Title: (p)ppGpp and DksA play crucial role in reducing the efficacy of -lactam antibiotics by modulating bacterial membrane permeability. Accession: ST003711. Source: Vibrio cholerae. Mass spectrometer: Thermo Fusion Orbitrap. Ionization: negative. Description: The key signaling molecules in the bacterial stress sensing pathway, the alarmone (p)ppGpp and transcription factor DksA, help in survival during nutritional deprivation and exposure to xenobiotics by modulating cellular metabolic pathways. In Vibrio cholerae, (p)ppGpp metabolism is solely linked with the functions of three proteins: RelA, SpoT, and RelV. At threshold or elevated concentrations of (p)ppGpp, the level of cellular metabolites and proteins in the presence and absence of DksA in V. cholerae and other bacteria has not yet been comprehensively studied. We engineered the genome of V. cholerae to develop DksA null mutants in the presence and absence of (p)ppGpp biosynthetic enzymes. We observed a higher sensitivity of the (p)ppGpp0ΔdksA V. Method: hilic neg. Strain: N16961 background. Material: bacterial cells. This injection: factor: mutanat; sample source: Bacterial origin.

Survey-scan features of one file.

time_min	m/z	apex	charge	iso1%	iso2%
21.53	227.983	5.2e3	-	-	-
21.53	135.895	4.9e3	-	-	-
21.53	470.667	4.7e3	-	-	-
21.53	97.041	4.6e3	-	-	-
21.56	492.657	7.3e3	-	-	-
21.56	101.981	6.0e3	-	-	-
21.59	394.679	1.4e4	-	-	-
21.59	414.706	7.5e3	-	-	-
21.59	378.705	5.8e3	-	-	-
21.62	684.452	6.2e3	-	-	-
21.62	556.608	5.9e3	-	-	-
21.65	532.563	6.8e3	-	-	-
21.65	420.965	4.7e3	-	-	-
21.68	470.609	1.8e4	-	-	-
21.68	552.613	8.1e3	-	-	-
21.68	169.877	6.6e3	-	-	-
21.68	306.853	5.6e3	-	-	-
21.68	542.545	5.4e3	-	-	-
21.71	280.888	8.0e3	-	-	-
21.71	770.334	4.8e3	-	-	-
21.77	494.654	1.1e4	-	-	-
21.77	646.497	5.2e3	-	-	-
21.77	339.753	4.8e3	-	-	-
21.77	736.392	4.6e3	-	-	-
21.80	108.021	7.9e3	-	-	-
21.80	544.599	5.8e3	-	-	-
21.80	378.865	4.5e3	-	-	-
21.82	682.426	7.2e3	-	-	-
21.82	622.469	7.1e3	-	-	-
21.82	572.582	6.4e3	-	-	-
21.82	154.947	5.8e3	-	-	-
21.82	394.737	5.7e3	-	-	-
21.82	194.906	5.1e3	-	-	-
21.82	164.021	5.0e3	-	-	-
21.85	398.731	6.3e3	-	-	-
21.88	538.526	1.0e4	-	-	-
21.88	354.820	7.3e3	-	-	-
21.88	524.549	6.9e3	-	-	-
21.88	470.667	5.7e3	-	-	-
21.88	674.440	5.3e3	-	-	-
